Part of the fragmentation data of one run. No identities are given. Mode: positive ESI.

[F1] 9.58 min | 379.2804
189.172: 11
226.955: 9
227.783: 8
229.140: 12
243.935: 9
290.881: 8
317.188: 10
336.264: 8
360.784: 8
379.281: 100

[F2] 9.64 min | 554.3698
238.178: 7
273.155: 9
325.274: 7
418.236: 7
429.372: 7
528.996: 8
543.881: 7
551.895: 7
552.369: 10
554.369: 100

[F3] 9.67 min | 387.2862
117.074: 5
184.887: 7
209.004: 5
233.137: 5
307.223: 6
356.784: 5
384.291: 5
385.234: 10
385.293: 16
387.287: 100

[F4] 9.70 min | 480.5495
95.089: 8
111.113: 9
177.107: 9
237.040: 10
284.333: 8
288.926: 8
394.795: 9
433.813: 9
463.304: 8
480.548: 100

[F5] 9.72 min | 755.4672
331.158: 15
333.165: 12
359.225: 19
417.221: 17
694.334: 12
710.382: 54
711.379: 100
712.384: 45
713.382: 13
753.497: 13

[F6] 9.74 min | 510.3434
215.015: 6
242.297: 5
306.897: 11
353.251: 6
437.448: 6
500.359: 6
502.181: 7
507.332: 6
508.578: 100
510.345: 72

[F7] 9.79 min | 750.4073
279.072: 5
297.278: 5
430.921: 5
447.905: 8
693.343: 8
709.379: 100
710.379: 35
711.382: 58
712.378: 18
713.524: 6

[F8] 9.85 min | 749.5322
226.948: 10
693.362: 16
709.376: 100
709.468: 8
710.382: 64
711.376: 67
712.384: 32
713.416: 9
746.848: 9
749.524: 29

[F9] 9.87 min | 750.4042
205.118: 6
226.954: 10
245.109: 8
709.381: 100
710.381: 56
711.380: 75
711.574: 7
712.379: 29
713.388: 7
714.386: 7

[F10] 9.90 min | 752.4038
226.952: 7
331.148: 9
359.216: 10
709.378: 100
710.378: 46
711.374: 68
712.377: 20
713.392: 12
749.514: 15
750.388: 7

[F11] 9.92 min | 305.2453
135.054: 6
199.122: 7
236.137: 7
261.033: 6
269.303: 6
287.233: 6
302.762: 6
303.219: 6
305.243: 100

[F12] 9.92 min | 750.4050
158.966: 10
617.449: 10
693.332: 10
696.363: 9
709.381: 100
710.381: 60
711.373: 62
712.374: 24
713.379: 11
748.477: 9

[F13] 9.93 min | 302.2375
111.077: 100
136.124: 51
157.124: 51
205.158: 56
230.876: 55
244.004: 55
253.213: 61
281.040: 59
283.252: 89
284.272: 59

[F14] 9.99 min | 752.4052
234.159: 8
388.265: 10
693.352: 15
695.352: 10
709.377: 100
710.387: 68
711.378: 76
712.375: 30
712.382: 23
749.506: 9

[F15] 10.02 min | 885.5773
226.953: 7
413.265: 42
414.266: 14
494.567: 45
495.299: 100
495.570: 12
496.301: 37
496.561: 6
883.567: 7
885.574: 11

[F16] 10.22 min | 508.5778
131.116: 7
148.060: 9
239.230: 9
284.294: 23
306.894: 7
481.559: 10
494.490: 9
505.371: 8
506.554: 9
508.579: 100

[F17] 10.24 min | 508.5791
139.031: 9
158.961: 12
226.956: 9
226.985: 9
236.134: 9
256.266: 17
257.265: 11
284.808: 9
400.104: 9
508.577: 100

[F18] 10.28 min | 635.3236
158.961: 12
226.952: 51
315.150: 13
362.927: 59
364.932: 9
430.915: 56
498.902: 21
589.275: 9
633.416: 21
635.321: 100

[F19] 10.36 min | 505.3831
50.019: 47
109.904: 40
158.112: 41
184.890: 41
225.049: 39
236.147: 41
256.297: 43
266.113: 45
284.296: 42
417.294: 100

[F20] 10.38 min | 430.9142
110.102: 8
158.966: 16
184.892: 18
191.069: 9
226.953: 100
256.019: 9
294.937: 9
362.933: 10
429.101: 9
429.322: 13

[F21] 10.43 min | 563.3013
158.960: 15
226.951: 43
294.946: 22
315.186: 9
362.930: 59
430.916: 31
435.257: 10
506.232: 10
561.390: 19
563.300: 100

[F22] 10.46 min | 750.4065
226.949: 21
247.098: 15
495.564: 13
709.378: 100
710.384: 71
711.386: 50
712.373: 36
735.856: 11
746.838: 13
747.846: 12

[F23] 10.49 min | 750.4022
352.167: 12
494.574: 15
682.013: 12
709.378: 100
710.382: 52
711.376: 57
712.380: 35
713.405: 14
747.475: 12
747.854: 14

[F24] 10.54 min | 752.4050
226.953: 15
233.155: 21
444.864: 12
621.710: 12
709.380: 97
710.385: 92
711.380: 100
712.381: 33
713.380: 31
748.846: 12

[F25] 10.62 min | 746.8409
226.952: 18
280.990: 10
388.874: 15
471.899: 12
494.586: 13
709.378: 100
710.387: 43
711.377: 22
745.035: 10
746.851: 15

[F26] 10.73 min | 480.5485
184.851: 4
229.288: 7
268.814: 5
320.223: 6
370.328: 5
413.865: 4
441.302: 7
442.301: 5
446.050: 5
480.551: 100

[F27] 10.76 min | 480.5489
242.288: 5
256.300: 5
258.307: 5
270.319: 7
278.892: 6
340.713: 5
343.231: 5
414.962: 5
471.018: 5
480.551: 100

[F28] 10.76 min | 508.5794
226.951: 6
254.308: 5
284.300: 5
306.907: 5
352.904: 5
363.826: 5
383.968: 5
465.166: 6
506.570: 7
508.578: 100

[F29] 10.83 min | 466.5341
158.963: 13
197.005: 7
226.948: 11
227.958: 5
244.016: 6
265.966: 5
282.316: 5
290.766: 6
457.880: 5
466.534: 100

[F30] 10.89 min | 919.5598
121.050: 18
200.151: 18
226.952: 100
249.104: 20
257.093: 17
591.249: 23
591.317: 21
634.905: 17
777.732: 18
919.565: 35

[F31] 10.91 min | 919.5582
226.952: 100
317.142: 27
372.913: 27
376.230: 26
520.039: 27
619.265: 29
631.420: 26
677.283: 41
883.043: 26
919.555: 32

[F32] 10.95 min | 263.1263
106.926: 10
149.075: 8
172.976: 11
210.942: 7
216.892: 9
229.843: 8
242.874: 8
253.769: 9
261.132: 61
263.127: 100

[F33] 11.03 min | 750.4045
158.961: 11
226.953: 16
693.340: 9
709.379: 100
710.382: 37
711.380: 36
712.383: 17
713.383: 13
746.840: 25
747.857: 10

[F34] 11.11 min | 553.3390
203.104: 4
253.049: 4
268.302: 6
441.216: 10
442.218: 5
497.277: 100
498.283: 36
499.280: 16
516.306: 4
551.340: 4

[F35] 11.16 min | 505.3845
184.888: 82
237.111: 100
256.306: 93
265.976: 46
317.156: 46
388.860: 67
414.767: 58
438.193: 47
488.511: 50
505.391: 83

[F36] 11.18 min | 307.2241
90.975: 3
155.969: 3
248.159: 3
262.865: 2
264.090: 3
301.924: 3
305.038: 3
305.165: 19
305.208: 4
307.224: 100

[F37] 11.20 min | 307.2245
248.141: 2
261.873: 2
264.770: 2
268.097: 3
288.067: 3
295.075: 2
304.260: 2
305.161: 16
305.243: 3
307.226: 100

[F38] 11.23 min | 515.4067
193.122: 52
226.948: 32
227.951: 10
237.109: 45
362.927: 18
381.316: 12
427.317: 10
472.812: 10
513.804: 12
515.406: 100

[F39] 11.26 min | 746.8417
158.962: 22
167.069: 13
226.957: 30
494.563: 20
709.386: 100
710.382: 63
711.389: 22
742.695: 14
744.829: 28
746.841: 46

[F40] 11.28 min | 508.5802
177.126: 7
226.957: 5
257.268: 4
306.890: 6
346.798: 5
362.926: 5
433.295: 5
451.974: 5
471.803: 6
508.577: 100

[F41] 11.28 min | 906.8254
226.952: 100
430.914: 23
488.237: 18
498.898: 17
547.263: 24
575.268: 46
576.277: 37
662.297: 16
903.557: 50
904.558: 67

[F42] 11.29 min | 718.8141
202.960: 13
226.955: 31
243.930: 13
306.346: 13
362.928: 15
441.838: 12
447.912: 13
685.738: 14
716.808: 14
718.810: 100

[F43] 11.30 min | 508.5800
195.131: 6
207.961: 5
255.291: 5
257.271: 5
268.295: 5
285.298: 5
345.365: 5
449.865: 5
506.561: 12
508.578: 100

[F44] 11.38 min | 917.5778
158.965: 34
226.953: 100
233.916: 30
438.499: 49
589.279: 43
591.247: 41
675.315: 31
676.334: 36
885.536: 41
885.586: 31

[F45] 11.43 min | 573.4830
135.003: 11
226.955: 11
249.142: 11
259.075: 11
263.165: 14
301.209: 10
359.232: 11
438.148: 10
567.835: 11
573.485: 100

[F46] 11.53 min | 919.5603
226.950: 100
575.472: 30
589.292: 52
674.307: 35
675.321: 32
790.000: 34
842.052: 31
887.543: 32
917.579: 32
919.565: 76

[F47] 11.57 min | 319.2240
169.927: 6
175.110: 6
180.084: 7
189.126: 6
213.008: 7
252.879: 10
288.179: 8
317.118: 8
317.210: 12
319.224: 100

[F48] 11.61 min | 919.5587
158.966: 57
226.950: 59
362.924: 47
378.240: 40
430.914: 69
515.242: 56
589.277: 44
591.261: 48
917.603: 56
919.558: 100

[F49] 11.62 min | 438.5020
214.256: 7
215.017: 8
223.103: 7
245.030: 8
260.085: 7
292.795: 9
312.061: 7
415.914: 7
436.457: 8
438.501: 100

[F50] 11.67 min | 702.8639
158.964: 42
226.950: 100
284.816: 11
294.928: 14
362.925: 34
430.915: 94
431.913: 12
498.902: 25
671.480: 10
698.994: 11

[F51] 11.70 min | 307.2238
150.067: 8
163.004: 7
188.869: 8
213.127: 7
236.896: 7
246.232: 7
293.283: 8
305.160: 44
305.213: 7
307.224: 100

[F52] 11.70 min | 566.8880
158.964: 46
226.951: 82
282.283: 15
294.936: 16
362.923: 100
403.167: 9
430.911: 46
522.579: 10
564.609: 11
564.884: 10

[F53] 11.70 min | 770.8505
158.965: 32
226.952: 100
362.926: 14
430.916: 27
498.902: 43
566.890: 30
567.889: 13
634.881: 25
702.848: 16
766.491: 12

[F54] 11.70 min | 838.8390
158.964: 10
175.126: 12
226.953: 100
227.954: 11
362.926: 18
430.908: 25
432.931: 10
566.892: 18
702.864: 20
770.850: 17

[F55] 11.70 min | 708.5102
226.952: 24
439.201: 26
495.263: 100
496.266: 80
551.327: 58
552.334: 25
663.452: 86
664.457: 65
705.493: 23
708.509: 96

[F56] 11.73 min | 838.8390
158.964: 20
177.139: 12
226.951: 100
227.956: 13
362.923: 17
430.910: 20
498.907: 17
566.886: 47
634.879: 22
702.866: 32

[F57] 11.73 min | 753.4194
226.951: 18
430.922: 9
685.434: 100
686.240: 8
686.439: 51
687.439: 17
688.441: 8
709.387: 31
710.390: 9
711.379: 16

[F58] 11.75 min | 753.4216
226.950: 11
685.433: 100
686.436: 39
686.508: 6
687.438: 10
709.380: 12
710.383: 6
711.379: 11
712.379: 20
753.415: 22

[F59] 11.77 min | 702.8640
158.964: 40
226.952: 100
362.927: 23
430.914: 57
439.201: 23
495.263: 24
498.896: 18
551.327: 23
566.890: 28
663.449: 31

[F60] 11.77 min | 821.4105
158.151: 9
158.965: 10
161.106: 40
226.952: 22
345.391: 10
685.438: 100
686.438: 79
687.444: 17
726.469: 8
819.557: 9

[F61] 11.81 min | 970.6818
226.954: 75
305.175: 22
307.226: 46
308.224: 19
309.128: 13
362.928: 21
685.435: 100
686.435: 43
687.437: 16
838.847: 23

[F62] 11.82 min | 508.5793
102.136: 8
226.955: 15
255.277: 10
270.311: 10
283.110: 8
313.174: 9
441.295: 9
493.482: 11
505.555: 10
508.579: 100

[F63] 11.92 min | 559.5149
156.980: 10
226.954: 46
273.185: 10
305.193: 12
308.297: 10
352.899: 16
355.297: 10
557.462: 12
557.492: 11
559.519: 100

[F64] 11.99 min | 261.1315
59.891: 14
155.966: 14
178.990: 12
180.992: 12
182.092: 13
188.978: 12
258.256: 13
259.020: 19
259.108: 16
261.131: 100

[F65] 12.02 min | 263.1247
68.086: 6
92.864: 7
176.071: 6
180.983: 8
186.030: 7
242.876: 10
247.120: 6
250.042: 7
261.132: 69
263.126: 100

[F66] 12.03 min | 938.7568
226.952: 100
227.952: 15
362.933: 23
430.912: 18
498.902: 25
566.890: 20
596.791: 12
634.876: 16
935.702: 16
936.915: 13

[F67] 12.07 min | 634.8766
158.965: 51
226.952: 100
294.938: 11
362.928: 52
430.912: 84
431.921: 36
482.534: 14
498.903: 35
499.913: 13
536.563: 16

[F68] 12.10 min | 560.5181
134.068: 15
179.129: 16
230.927: 15
326.895: 19
422.975: 15
489.303: 17
557.552: 26
558.556: 100
558.779: 16
560.519: 71

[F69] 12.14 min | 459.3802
158.961: 6
192.889: 9
226.953: 10
242.939: 6
279.195: 11
390.233: 6
456.339: 6
457.314: 8
457.373: 6
459.382: 100

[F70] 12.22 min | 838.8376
158.964: 16
226.953: 100
227.956: 12
362.929: 27
430.916: 20
498.905: 11
499.906: 11
566.891: 17
634.882: 33
702.865: 15

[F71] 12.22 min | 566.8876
158.964: 40
198.957: 8
226.953: 100
227.962: 8
284.293: 8
294.941: 16
362.929: 43
430.917: 46
498.907: 10
566.887: 15

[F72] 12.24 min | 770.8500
158.966: 15
216.925: 13
226.953: 100
362.930: 29
430.918: 38
432.911: 13
498.899: 33
566.888: 21
634.878: 20
770.843: 24

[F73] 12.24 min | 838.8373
158.965: 23
226.950: 100
362.929: 14
363.929: 10
430.910: 31
498.901: 19
566.881: 24
634.883: 26
702.864: 32
770.850: 23

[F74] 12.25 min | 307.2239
154.095: 6
200.140: 6
210.963: 6
239.156: 6
249.133: 6
279.129: 6
303.726: 6
304.194: 6
305.170: 60
307.226: 100

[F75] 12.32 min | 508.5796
95.087: 5
242.300: 5
256.267: 6
256.297: 5
261.017: 5
270.317: 4
341.658: 6
506.526: 7
506.573: 5
508.579: 100

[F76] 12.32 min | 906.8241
158.964: 23
226.952: 100
362.925: 29
538.255: 37
566.878: 27
634.872: 21
702.856: 29
770.849: 39
903.575: 29
904.568: 37

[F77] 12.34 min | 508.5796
140.931: 5
226.950: 13
257.303: 4
282.313: 5
295.078: 5
312.364: 4
350.138: 4
450.444: 4
465.560: 4
508.580: 100

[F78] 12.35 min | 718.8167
163.049: 12
226.954: 48
325.214: 12
362.926: 14
447.904: 16
466.532: 15
715.551: 17
716.785: 13
716.824: 13
718.811: 100

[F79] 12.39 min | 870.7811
158.965: 25
209.016: 18
226.952: 100
294.941: 12
326.871: 10
362.935: 30
430.914: 17
498.915: 16
566.883: 16
799.109: 15

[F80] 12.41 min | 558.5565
158.964: 16
210.021: 7
226.951: 30
255.309: 7
352.908: 7
353.091: 6
486.455: 7
555.331: 7
555.853: 10
558.557: 100

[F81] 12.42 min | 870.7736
158.964: 38
226.952: 100
294.935: 14
362.929: 25
430.908: 54
498.909: 18
566.885: 31
702.862: 14
867.561: 41
868.567: 17

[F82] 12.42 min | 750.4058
158.963: 15
226.955: 37
430.907: 20
685.442: 26
709.377: 100
710.384: 53
711.378: 46
712.379: 43
746.847: 27
747.864: 30

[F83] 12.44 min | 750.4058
226.952: 16
362.926: 6
430.915: 11
709.379: 100
710.385: 58
711.378: 60
712.379: 27
713.400: 8
746.837: 8
747.854: 12

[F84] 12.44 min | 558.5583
135.059: 11
158.967: 24
216.923: 21
226.953: 20
272.896: 12
430.919: 12
489.308: 11
526.838: 11
556.345: 11
558.559: 100

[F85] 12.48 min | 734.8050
158.963: 24
210.128: 10
226.950: 100
362.927: 36
430.911: 14
498.899: 14
541.910: 10
566.890: 15
695.499: 11
702.871: 11

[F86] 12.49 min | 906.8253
158.965: 16
226.951: 100
294.934: 16
362.925: 43
430.912: 17
498.898: 21
566.878: 27
634.876: 33
702.864: 25
770.847: 41

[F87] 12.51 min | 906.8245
158.965: 29
226.953: 100
294.933: 23
362.926: 50
566.885: 21
634.870: 38
702.864: 33
770.851: 25
903.562: 16
904.583: 14

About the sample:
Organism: Cyanobacteria
Mass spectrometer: maXis
Preparation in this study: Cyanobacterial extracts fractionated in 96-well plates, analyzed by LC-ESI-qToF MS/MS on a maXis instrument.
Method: LC-ESI-qToF MS/MS, maXis
Dataset: Cyanobacteria
